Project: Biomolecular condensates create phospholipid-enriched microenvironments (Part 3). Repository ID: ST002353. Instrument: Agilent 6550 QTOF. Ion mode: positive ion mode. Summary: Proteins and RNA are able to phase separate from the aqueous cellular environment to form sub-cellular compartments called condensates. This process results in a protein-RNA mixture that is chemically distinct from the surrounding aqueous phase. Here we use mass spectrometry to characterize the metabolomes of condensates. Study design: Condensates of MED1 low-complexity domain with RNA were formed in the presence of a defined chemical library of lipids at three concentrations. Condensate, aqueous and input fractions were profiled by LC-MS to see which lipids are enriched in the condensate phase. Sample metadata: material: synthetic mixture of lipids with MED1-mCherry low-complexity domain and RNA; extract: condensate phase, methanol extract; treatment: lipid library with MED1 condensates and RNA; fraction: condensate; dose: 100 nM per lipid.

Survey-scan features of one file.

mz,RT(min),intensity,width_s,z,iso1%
345.037,10.02,6.5e4,8,-,-
288.290,10.07,3.9e5,9,1,18
309.094,10.07,1.4e5,9,1,12
279.208,10.12,1.3e6,11,1,16
155.082,10.15,4.0e5,9,1,9
274.274,10.15,7.3e4,12,1,19
59.059,10.18,3.3e5,37,1,3
365.167,10.20,3.6e5,52,1,16
351.228,10.20,3.2e5,39,1,22
383.254,10.20,1.7e5,25,1,23
369.241,10.20,1.6e5,23,1,23
368.255,10.20,1.3e5,36,-,-
295.203,10.22,1.5e5,13,1,19
367.094,10.22,6.9e4,18,-,-
335.233,10.27,2.7e5,20,1,20
199.119,10.27,1.0e5,14,1,10
284.331,10.28,1.3e5,10,1,24
173.092,10.28,7.4e4,17,-,-
277.192,10.33,6.8e6,10,1,16
125.071,10.33,3.0e5,8,1,8
275.176,10.33,7.6e4,12,1,20
130.159,10.35,1.5e6,8,1,9
607.158,10.41,2.8e5,8,1,36
313.122,10.41,1.0e5,6,-,-
138.091,10.41,6.2e4,7,-,-
369.384,10.41,5.5e4,11,1,25
235.180,10.43,1.8e5,7,1,17
210.134,10.45,3.3e6,5,1,9
299.107,10.45,1.2e6,9,1,12
187.108,10.45,8.4e4,6,-,-
139.123,10.45,5.6e4,10,-,-
239.176,10.46,9.5e4,6,-,-
298.107,10.46,9.2e4,9,-,-
124.087,10.46,6.7e4,6,-,-
226.192,10.46,6.1e4,9,-,-
597.205,10.46,5.7e4,7,-,-
122.096,10.48,8.4e5,7,1,9
254.161,10.48,1.0e5,5,-,-
60.055,10.48,9.9e4,7,-,-
143.118,10.48,6.3e4,9,-,-
352.149,10.50,4.2e5,9,1,14
192.160,10.50,1.8e5,5,-,-
315.080,10.55,8.2e5,11,1,11
122.082,10.55,5.8e5,11,1,6
338.292,10.55,2.9e5,10,1,22
268.239,10.55,1.3e5,11,1,18
198.160,10.55,7.6e4,8,-,-
239.212,10.55,6.1e4,11,-,-
59.059,10.56,3.1e5,11,-,-
118.086,10.56,1.8e5,11,-,-
367.094,10.56,1.1e5,8,1,10
329.096,10.56,6.1e4,7,-,-
365.167,10.58,3.7e5,9,1,19
351.228,10.58,2.6e5,11,-,-
369.241,10.58,8.5e4,11,1,25
383.254,10.60,9.7e4,11,-,-
202.180,10.61,3.1e5,6,1,13
351.152,10.63,7.8e5,13,-,-
331.046,10.66,4.7e5,10,1,11
953.173,10.66,6.1e4,8,-,-
623.137,10.68,5.5e5,10,1,23
915.227,10.68,1.9e5,11,1,33
247.093,10.79,7.2e4,25,-,-
294.172,10.88,2.9e5,13,-,-
293.102,10.89,2.4e7,26,1,21
132.066,10.89,1.2e5,21,-,-
160.061,10.91,3.5e5,21,-,-
235.094,11.01,3.3e6,6,1,8
187.072,11.13,1.1e6,10,1,8
118.086,11.16,2.7e5,35,1,6
249.108,11.18,1.9e5,10,1,11
177.087,11.28,1.7e5,10,-,-
352.154,11.28,6.2e4,129,-,-
351.152,11.32,3.6e5,130,-,-
592.373,11.39,6.0e4,16,2,64
614.386,11.61,6.1e4,16,2,63
191.103,11.79,1.4e5,10,-,-
277.190,11.80,1.2e5,62,-,-
636.399,11.80,5.6e4,17,2,65
59.059,12.04,2.9e5,175,-,-
189.087,12.04,1.4e5,184,-,-
148.097,12.04,1.3e5,10,-,-
368.255,12.04,7.5e4,147,-,-
352.232,12.04,5.6e4,178,-,-
177.088,12.07,1.1e6,10,1,7
365.167,12.09,2.8e5,139,1,17
351.228,12.09,2.5e5,178,-,-
369.240,12.20,1.8e5,172,-,-
205.118,12.22,8.4e4,10,-,-
283.205,12.43,6.3e4,46,-,-
184.134,12.45,5.5e4,11,-,-
129.066,12.58,4.9e5,19,1,6
383.254,12.81,1.4e5,179,-,-
224.128,13.08,3.0e5,29,-,-
194.117,13.33,7.0e4,17,-,-
433.282,14.17,1.8e5,25,1,28
85.076,14.17,8.0e4,21,-,-
141.114,14.19,3.8e6,21,1,7
531.201,14.19,2.1e5,16,1,19
451.293,14.20,3.1e5,21,1,25
